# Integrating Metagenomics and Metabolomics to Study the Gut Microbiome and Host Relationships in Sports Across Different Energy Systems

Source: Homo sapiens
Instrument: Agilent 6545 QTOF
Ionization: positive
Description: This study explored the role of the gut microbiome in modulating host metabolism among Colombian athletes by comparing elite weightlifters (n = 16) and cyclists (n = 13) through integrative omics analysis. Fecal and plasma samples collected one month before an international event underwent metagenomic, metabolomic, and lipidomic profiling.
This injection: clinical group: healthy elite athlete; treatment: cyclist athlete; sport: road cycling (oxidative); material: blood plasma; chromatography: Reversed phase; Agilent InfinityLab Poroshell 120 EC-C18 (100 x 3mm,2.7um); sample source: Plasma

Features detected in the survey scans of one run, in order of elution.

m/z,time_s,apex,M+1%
557.457,1031,7.1e3,-
355.070,1031,7.1e3,-
789.563,1031,6.9e3,-
838.632,1031,6.9e3,-
711.542,1031,5.3e3,60
401.363,1031,5.2e3,-
814.576,1031,3.7e3,-
858.598,1031,3.2e3,-
805.612,1031,3.1e3,-
802.588,1031,3.1e3,-
403.359,1031,2.9e3,-
695.511,1031,2.8e3,-
791.624,1031,2.6e3,-
223.064,1031,2.3e3,-
824.611,1031,2.2e3,-
901.806,1031,2.2e3,-
280.235,1031,2.2e3,-
734.611,1031,2.1e3,-
626.215,1031,2.1e3,-
772.523,1031,2.0e3,-
848.649,1031,2.0e3,-
740.556,1031,1.7e3,-
256.301,1031,1.6e3,-
903.465,1031,1.6e3,-
597.450,1032,8.3e3,47
502.374,1032,4.3e3,-
752.521,1032,3.3e3,-
824.649,1032,2.9e3,-
1073.310,1032,2.6e3,-
818.512,1032,2.5e3,-
826.551,1032,2.2e3,-
887.530,1032,2.1e3,-
820.528,1033,3.3e3,-
829.608,1033,2.5e3,-
755.542,1033,2.1e3,-
844.524,1033,2.0e3,-
559.517,1033,1.8e3,-
299.351,1034,6.4e3,-
840.486,1034,5.4e3,60
614.535,1034,4.4e3,-
542.427,1034,4.0e3,-
327.382,1034,3.9e3,-
910.519,1034,2.9e3,-
800.618,1034,2.7e3,-
866.501,1034,2.6e3,-
942.675,1034,2.2e3,-
861.512,1034,2.0e3,-
559.473,1035,7.5e3,-
228.269,1035,4.0e3,-
1074.307,1035,3.6e3,-
401.342,1035,3.2e3,-
886.525,1035,3.0e3,-
957.016,1035,2.6e3,-
212.238,1035,2.3e3,-
878.478,1035,2.3e3,-
924.482,1035,2.2e3,-
578.516,1035,2.2e3,-
584.474,1035,2.1e3,-
537.537,1036,6.1e3,39
445.369,1036,3.2e3,-
816.636,1036,2.8e3,-
62.929,1036,2.4e3,-
304.334,1036,2.0e3,-
1015.769,1037,2.1e3,-
573.451,1038,4.4e3,-
949.470,1038,4.4e3,66
932.508,1038,3.9e3,-
558.461,1038,3.5e3,-
664.625,1038,3.4e3,-
897.455,1038,3.4e3,-
356.071,1038,3.2e3,-
748.530,1038,3.1e3,-
446.121,1038,2.4e3,-
1059.295,1038,2.3e3,-
721.582,1038,1.9e3,-
874.787,1039,2.7e3,-
533.457,1039,2.6e3,-
942.343,1039,2.5e3,-
796.738,1039,2.3e3,-
572.440,1039,2.0e3,-
790.692,1039,1.7e3,-
888.803,1040,7.0e3,-
1037.281,1040,4.3e3,75
854.653,1040,2.9e3,-
740.558,1040,2.1e3,-
956.681,1040,2.1e3,-
918.813,1040,1.6e3,-
279.160,1041,7.6e3,-
93.034,1041,6.2e3,-
862.787,1041,3.8e3,-
113.133,1041,3.4e3,-
569.479,1041,3.1e3,-
824.768,1041,2.6e3,-
740.676,1041,2.5e3,-
927.668,1041,2.4e3,-
902.813,1041,2.0e3,-
885.512,1041,1.8e3,-
579.499,1042,8.2e3,39
561.488,1042,6.4e3,41
601.481,1042,6.0e3,46
405.374,1042,4.5e3,-
848.772,1042,4.3e3,-
876.802,1042,2.9e3,-
298.380,1042,2.5e3,-
818.655,1042,2.2e3,-
859.607,1042,1.9e3,-
898.780,1042,1.7e3,-
755.608,1042,1.6e3,-
435.349,1043,6.8e3,-
987.255,1043,6.4e3,-
900.803,1043,3.5e3,-
1055.299,1043,3.5e3,-
155.070,1043,3.0e3,-
355.285,1043,3.0e3,-
854.625,1043,2.7e3,-
824.603,1043,2.4e3,-
823.759,1043,2.2e3,-
719.538,1043,2.1e3,-
516.425,1044,7.7e3,32
586.453,1044,4.0e3,-
549.411,1044,3.8e3,54
850.785,1044,3.2e3,70
1072.309,1044,2.6e3,-
933.512,1044,2.6e3,-
805.609,1044,2.3e3,-
957.017,1044,2.2e3,92
809.739,1044,2.1e3,-
575.496,1044,2.0e3,-
906.493,1045,8.4e3,58
101.060,1045,7.5e3,-
601.528,1045,6.9e3,38
393.298,1045,6.5e3,-
889.807,1045,4.7e3,-
111.044,1045,4.6e3,-
1036.780,1045,4.4e3,-
849.775,1045,3.1e3,-
824.651,1045,2.8e3,-
928.478,1045,2.7e3,-
547.404,1045,2.6e3,-
753.561,1045,2.4e3,-
717.565,1045,2.2e3,-
927.327,1045,2.1e3,-
749.528,1045,1.9e3,-
862.629,1045,1.7e3,-
896.453,1046,5.5e3,-
822.756,1046,3.0e3,-
1014.766,1046,2.9e3,-
890.498,1046,2.8e3,-
799.545,1046,2.7e3,-
767.698,1046,2.4e3,-
538.399,1046,2.2e3,-
1075.305,1046,2.2e3,-
850.609,1046,1.7e3,-
410.348,1046,1.6e3,-
532.440,1047,4.2e3,-
279.094,1047,3.8e3,-
682.635,1047,2.9e3,-
399.251,1047,2.8e3,-
804.607,1047,2.7e3,-
888.485,1047,2.6e3,-
861.509,1047,2.4e3,-
828.605,1047,2.2e3,-
908.508,1048,8.4e3,62
589.444,1048,4.4e3,60
1056.296,1048,3.4e3,68
976.495,1048,3.0e3,-
988.252,1048,3.0e3,-
754.573,1048,2.8e3,-
777.574,1048,2.3e3,-
805.618,1048,2.3e3,-
593.596,1048,1.9e3,-
942.677,1048,1.9e3,-
515.414,1049,7.2e3,-
883.494,1049,4.4e3,-
545.418,1049,4.3e3,-
1015.269,1049,3.3e3,-
698.256,1049,2.8e3,64
591.430,1049,2.3e3,-
817.596,1049,2.3e3,-
631.485,1049,2.0e3,-
790.690,1049,2.0e3,-
811.466,1049,1.9e3,-
584.481,1049,1.8e3,-
566.413,1050,7.5e3,-
537.396,1050,5.5e3,-
567.418,1050,4.8e3,-
778.693,1050,2.9e3,-
533.451,1050,2.3e3,-
445.121,1051,6.2e3,-
447.347,1051,4.0e3,-
600.469,1051,3.4e3,-
656.513,1051,3.3e3,56
679.432,1051,2.6e3,-
111.080,1052,8.3e3,-
360.325,1052,7.7e3,-
1000.790,1052,7.7e3,68
123.117,1052,7.6e3,-
139.112,1052,7.5e3,-
57.070,1052,7.5e3,-
83.086,1052,6.6e3,-
